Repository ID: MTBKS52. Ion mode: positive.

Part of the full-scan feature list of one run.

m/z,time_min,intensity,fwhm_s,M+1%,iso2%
156.966,6.11,1.0e1,5,-,-
303.868,6.11,5.1e0,4,-,-
111.528,6.12,7.1e0,6,-,-
689.157,6.13,5.0e1,3,-,-
629.077,6.14,1.9e1,4,-,-
131.967,6.16,6.1e0,3,-,-
117.936,6.16,5.1e0,5,-,-
128.952,6.17,5.6e1,8,-,-
112.961,6.17,1.4e1,8,-,-
111.991,6.18,1.6e1,10,-,-
169.981,6.18,1.2e1,5,-,-
115.969,6.19,2.0e1,9,-,-
983.076,6.19,4.1e0,5,-,-
112.019,6.22,2.6e1,9,-,-
102.097,6.22,7.1e0,3,-,-
478.135,6.22,5.1e0,2,-,-
100.514,6.22,1.7e1,10,-,-
142.969,6.22,5.1e0,3,-,-
159.966,6.25,1.4e1,4,-,-
145.933,6.25,1.0e1,4,-,-
141.961,6.27,4.7e1,7,-,-
241.875,6.27,1.3e1,6,-,-
139.024,6.27,9.1e0,5,-,-
115.079,6.27,1.7e1,3,-,-
130.011,6.27,6.1e0,8,-,-
102.027,6.29,1.0e1,6,-,-
186.952,6.30,3.8e1,6,-,-
156.961,6.30,5.9e0,4,-,-
112.960,6.31,1.1e1,5,-,-
111.523,6.31,1.1e1,7,-,-
102.092,6.31,9.1e0,4,-,-
287.046,6.31,6.9e0,4,-,-
161.132,6.33,8.4e0,3,-,-
117.942,6.34,1.1e1,6,-,-
182.974,6.35,1.2e1,3,-,-
112.520,6.36,7.1e0,5,-,-
158.004,6.37,1.4e1,5,-,-
112.016,6.38,2.6e1,9,-,-
457.079,6.38,1.7e1,4,-,-
169.979,6.38,1.7e1,3,-,-
156.968,6.40,1.4e1,3,-,-
184.979,6.43,8.1e0,4,-,-
111.517,6.44,1.1e1,5,-,-
117.936,6.44,1.0e1,6,-,-
731.149,6.45,6.1e0,3,-,-
208.937,6.46,6.0e0,6,-,-
115.968,6.47,1.8e1,11,-,-
112.962,6.47,1.2e1,9,-,-
158.002,6.49,1.3e1,6,-,-
186.952,6.52,3.7e1,9,-,-
110.021,6.53,2.1e1,14,-,-
143.954,6.53,8.2e0,4,-,-
149.955,6.56,8.8e0,4,-,-
102.097,6.56,8.1e0,4,-,-
126.967,6.57,6.1e0,3,-,-
156.969,6.58,1.2e1,4,-,-
115.969,6.59,1.7e1,12,-,-
113.019,6.59,6.1e0,3,-,-
111.519,6.61,6.1e0,10,-,-
171.999,6.65,1.3e1,4,-,-
140.963,6.65,7.1e0,5,-,-
102.034,6.65,7.1e0,3,-,-
154.988,6.66,1.7e1,8,-,-
115.966,6.66,1.6e1,4,-,-
110.023,6.67,1.7e1,3,-,-
100.512,6.67,1.1e1,10,-,-
137.985,6.68,8.1e0,8,-,-
112.520,6.68,5.1e0,4,-,-
141.960,6.70,4.7e1,25,-,-
111.986,6.70,2.5e1,5,-,-
145.931,6.75,1.4e1,4,-,-
515.119,6.76,1.0e1,4,-,-
102.019,6.76,7.1e0,5,-,-
137.991,6.77,7.0e0,4,-,-
100.511,6.78,1.4e1,3,-,-
157.030,6.78,5.9e0,4,-,-
208.941,6.78,5.1e0,4,-,-
139.026,6.79,6.1e0,7,-,-
110.521,6.80,5.1e0,4,-,-
110.019,6.81,2.4e1,6,-,-
130.010,6.82,6.3e0,3,-,-
111.983,6.84,2.0e1,3,-,-
114.973,6.84,1.3e1,4,-,-
115.972,6.84,1.2e1,2,-,-
236.933,6.84,8.1e0,4,-,-
141.961,6.85,4.1e1,5,-,-
169.979,6.87,1.8e1,3,-,-
111.988,6.87,1.7e1,5,-,-
158.005,6.87,1.2e1,10,-,-
102.016,6.88,5.1e0,4,-,-
208.937,6.89,7.9e0,5,-,-
100.513,6.90,1.5e1,14,-,-
115.969,6.90,1.4e1,3,-,-
413.252,6.90,5.1e0,5,-,-
143.039,6.90,5.1e0,6,-,-
111.522,6.91,1.0e1,12,-,-
184.979,6.93,1.0e1,7,-,-
142.962,6.93,6.1e0,3,-,-
241.876,6.94,1.4e1,8,-,-
249.040,6.94,5.1e0,3,-,-
